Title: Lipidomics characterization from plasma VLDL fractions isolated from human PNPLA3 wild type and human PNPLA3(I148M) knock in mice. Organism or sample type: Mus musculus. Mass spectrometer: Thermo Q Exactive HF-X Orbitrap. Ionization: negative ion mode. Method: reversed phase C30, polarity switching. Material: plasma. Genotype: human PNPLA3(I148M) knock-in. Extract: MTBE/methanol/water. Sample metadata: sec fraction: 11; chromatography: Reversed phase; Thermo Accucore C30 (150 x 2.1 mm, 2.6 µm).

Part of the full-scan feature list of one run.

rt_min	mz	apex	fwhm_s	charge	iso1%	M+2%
14.16	511.4733	6.8e4	10	-	-	-
14.17	285.9093	1.1e5	7	-	-	-
14.17	362.9418	8.6e4	7	-	-	-
14.17	231.1102	5.4e4	7	-	-	-
14.20	300.0815	7.0e4	10	-	-	-
14.23	514.9216	5.8e4	8	-	-	-
14.25	249.2141	1.2e5	11	-	-	-
14.25	709.6475	1.0e5	14	-	-	-
14.25	610.8423	8.4e4	14	-	-	-
14.25	658.8197	4.9e4	7	-	-	-
14.26	249.9638	1.1e5	12	-	-	-
14.26	216.1178	7.4e4	9	-	-	-
14.28	248.7298	1.6e5	18	-	-	-
14.28	259.9360	6.2e4	5	-	-	-
14.30	249.0100	1.7e5	20	-	-	-
14.32	640.8103	8.9e4	32	-	-	-
14.32	218.0782	7.8e4	15	-	-	-
14.33	399.9602	8.7e4	9	-	-	-
14.33	500.9069	6.8e4	19	-	-	-
14.33	280.0898	6.7e4	14	-	-	-
14.35	248.9377	1.3e5	11	-	-	-
14.35	455.1518	7.8e4	41	-	-	-
14.35	315.0819	7.4e4	13	-	-	-
14.35	231.0486	6.3e4	4	-	-	-
14.35	235.9193	5.6e4	7	-	-	-
14.36	854.5925	1.2e5	10	-	-	-
14.36	345.9829	4.8e4	10	-	-	-
14.38	238.0078	9.0e4	53	-	-	-
14.38	325.9558	6.4e4	6	-	-	-
14.38	414.1251	6.2e4	8	-	-	-
14.38	590.8982	5.1e4	7	-	-	-
14.39	568.8929	1.0e5	60	-	-	-
14.39	342.0535	8.6e4	26	-	-	-
14.39	245.9890	7.3e4	44	-	-	-
14.41	550.8809	9.5e4	21	-	-	-
14.41	325.1844	7.1e4	15	-	-	-
14.41	313.0468	7.0e4	11	-	-	-
14.42	248.8285	8.3e4	22	-	-	-
14.42	1020.8420	7.8e4	5	-	-	-
14.42	413.0907	7.6e4	9	-	-	-
14.42	770.9617	6.9e4	8	-	-	-
14.42	588.8359	4.9e4	13	-	-	-
14.44	1044.8580	1.3e5	10	1	77	-
14.44	652.8291	1.1e5	39	-	-	-
14.44	403.0932	9.3e4	19	-	-	-
14.44	616.8700	7.8e4	13	-	-	-
14.44	216.1177	7.0e4	5	-	-	-
14.44	602.8545	6.7e4	27	-	-	-
14.44	372.1274	6.5e4	19	-	-	-
14.44	212.9650	6.1e4	22	-	-	-
14.45	640.6267	8.3e4	5	-	-	-
14.45	507.2079	8.0e4	14	-	-	-
14.45	610.8428	7.6e4	30	-	-	-
14.47	443.1512	9.8e4	18	-	-	-
14.47	396.8918	9.6e4	16	-	-	-
14.47	527.4674	8.4e4	9	-	-	-
14.47	522.9111	6.8e4	5	-	-	-
14.48	236.9296	8.7e4	4	-	-	-
14.48	362.9417	8.7e4	21	-	-	-
14.48	264.9344	8.6e4	5	-	-	-
14.48	642.8075	7.4e4	10	-	-	-
14.48	534.9320	7.2e4	12	-	-	-
14.48	218.0781	7.0e4	14	-	-	-
14.48	690.9560	6.2e4	7	-	-	-
14.49	287.0696	1.2e5	8	-	-	-
14.49	582.9092	8.3e4	18	-	-	-
14.49	235.9192	8.3e4	8	-	-	-
14.49	231.0486	7.2e4	12	-	-	-
14.49	230.0415	7.1e4	28	-	-	-
14.51	1075.8850	9.3e4	8	-	-	-
14.51	458.8947	7.0e4	14	-	-	-
14.51	300.0816	6.7e4	31	-	-	-
14.52	353.9548	9.8e4	16	-	-	-
14.52	209.1544	7.4e4	6	-	-	-
14.52	357.1532	5.9e4	27	-	-	-
14.54	249.0400	1.6e5	8	-	-	-
14.54	634.8814	7.5e4	22	-	-	-
14.55	249.0101	1.3e5	8	-	-	-
14.55	830.5928	1.0e5	11	-	-	-
14.55	467.9481	6.7e4	6	-	-	-
14.55	638.8136	5.0e4	11	-	-	-
14.57	311.1692	9.5e4	15	-	-	-
14.57	455.4113	7.6e4	33	-	-	-
14.57	232.9320	6.9e4	5	-	-	-
14.57	355.0872	6.1e4	18	-	-	-
14.57	301.5247	5.5e4	9	-	-	-
14.60	831.5961	8.9e4	6	-	-	-
14.60	590.8978	6.4e4	11	-	-	-
14.61	511.4739	7.0e4	18	-	-	-
14.63	659.4670	8.8e4	16	-	-	-
14.63	658.8201	8.4e4	11	-	-	-
14.64	372.9018	5.3e4	10	-	-	-
14.66	499.4359	6.5e4	31	-	-	-
14.67	731.6230	7.3e4	40	-	-	-
14.67	507.2077	5.4e4	6	-	-	-
14.69	357.1145	1.0e5	7	-	-	-
14.70	325.1845	1.0e5	28	-	-	-
14.70	562.8749	1.0e5	8	-	-	-
14.70	396.8918	7.5e4	5	-	-	-
14.70	209.1543	6.5e4	6	-	-	-
14.72	249.9640	1.4e5	12	-	-	-
14.72	709.6475	7.8e4	19	-	-	-
14.73	301.1151	5.9e4	19	-	-	-
14.76	278.1111	9.7e4	13	-	-	-
14.76	249.1173	9.3e4	19	-	-	-
14.76	472.9363	7.6e4	56	-	-	-
14.76	248.9244	6.2e4	5	-	-	-
14.79	250.1602	9.1e4	34	-	-	-
14.79	247.7949	8.5e4	32	-	-	-
14.79	358.0866	8.2e4	6	-	-	-
14.79	582.9088	7.7e4	13	-	-	-
14.79	455.4111	6.3e4	8	-	-	-
14.80	290.1196	8.1e4	53	-	-	-
14.80	658.8195	6.3e4	11	-	-	-
14.80	203.0600	5.6e4	11	-	-	-
14.82	224.9892	1.5e5	115	-	-	-
14.83	249.2144	1.1e5	8	-	-	-
14.85	540.8581	8.7e4	58	-	-	-
14.86	249.9638	1.3e5	10	-	-	-
14.86	369.1032	8.1e4	12	-	-	-
14.86	301.5238	7.2e4	8	-	-	-
14.86	640.8099	6.3e4	7	-	-	-
14.88	742.5412	1.2e5	11	-	-	-
14.88	231.1104	8.3e4	11	-	-	-
14.88	642.8073	6.7e4	12	-	-	-
14.88	540.9250	5.5e4	6	-	-	-
14.89	218.0781	8.1e4	45	-	-	-
14.89	467.9481	6.3e4	10	-	-	-
14.91	249.0234	1.5e5	89	-	-	-
14.91	499.4360	6.0e4	19	-	-	-
14.92	248.7298	1.6e5	11	-	-	-
14.92	701.5852	7.6e4	5	-	-	-
14.92	527.4671	7.3e4	8	-	-	-
14.92	315.0819	6.4e4	11	-	-	-
14.94	562.8745	8.1e4	11	-	-	-
14.94	455.4115	5.7e4	7	-	-	-
14.95	259.9360	9.2e4	46	-	-	-
14.95	495.4787	8.2e4	24	-	-	-
14.95	287.0693	7.8e4	34	-	-	-
14.95	212.9647	5.3e4	4	-	-	-
14.97	590.8986	4.9e4	4	-	-	-
14.98	507.2081	7.6e4	12	-	-	-
14.99	209.1543	6.6e4	17	-	-	-
14.99	500.9064	6.1e4	11	-	-	-
15.01	357.1167	9.2e4	6	-	-	-
15.01	455.1516	7.1e4	7	-	-	-
15.02	550.9451	8.7e4	81	-	-	-
15.02	396.8915	8.1e4	10	-	-	-
15.02	640.8107	7.7e4	9	-	-	-
15.02	301.5257	7.6e4	20	-	-	-
15.04	239.9029	6.8e4	8	-	-	-
15.05	249.9640	1.5e5	19	-	-	-
15.05	280.0900	8.8e4	48	-	-	-
15.05	688.9577	7.5e4	9	-	-	-
15.07	756.9449	8.4e4	11	-	-	-
15.07	301.1153	6.7e4	18	-	-	-
15.08	311.1692	8.4e4	31	-	-	-
15.08	232.9320	8.0e4	23	-	-	-
15.08	227.0280	7.3e4	18	-	-	-
15.10	550.8806	9.0e4	34	-	-	-
15.10	659.4672	7.5e4	12	-	-	-
15.10	235.9192	7.1e4	25	-	-	-
15.10	315.0820	6.7e4	6	-	-	-
15.11	371.9018	6.8e4	10	-	-	-
15.13	236.9298	1.3e5	61	-	-	-
15.13	219.0984	7.2e4	9	-	-	-
15.14	238.0079	9.5e4	26	-	-	-
15.14	610.8433	6.7e4	19	-	-	-
15.14	590.8975	6.2e4	8	-	-	-
15.16	250.1603	7.6e4	15	-	-	-
15.19	237.0758	9.8e4	32	-	-	-
15.19	300.0816	6.9e4	12	-	-	-
15.19	247.9829	5.8e4	7	-	-	-
15.20	357.1160	8.4e4	6	-	-	-
15.22	467.9486	8.8e4	19	-	-	-
15.22	231.1101	6.6e4	7	-	-	-
15.23	814.6020	9.6e4	59	-	-	-
15.23	482.9578	8.1e4	26	-	-	-
15.24	582.8817	6.8e4	31	-	-	-
15.26	245.9890	8.0e4	11	-	-	-
15.26	247.7948	7.8e4	15	-	-	-
15.26	396.8918	6.7e4	5	-	-	-
15.29	399.9604	8.9e4	7	-	-	-
15.29	371.9015	7.1e4	20	-	-	-
15.29	288.9365	7.0e4	16	-	-	-
15.29	372.1272	6.9e4	22	-	-	-
15.29	413.0907	6.7e4	7	-	-	-
15.29	701.5853	6.7e4	9	-	-	-
15.30	495.4787	7.3e4	24	-	-	-
15.32	355.0873	9.3e4	34	-	-	-
15.32	386.1301	6.7e4	8	-	-	-
15.33	455.1519	7.2e4	15	-	-	-
15.35	534.9316	7.7e4	5	-	-	-
15.38	346.9975	9.5e4	16	-	-	-
15.38	284.9429	5.0e4	6	-	-	-
15.39	756.9452	9.8e4	33	-	-	-
15.41	1029.8729	7.5e4	15	-	-	-
15.42	814.6017	9.4e4	14	-	-	-
15.42	292.0906	5.4e4	5	-	-	-
15.44	249.9639	1.5e5	24	-	-	-
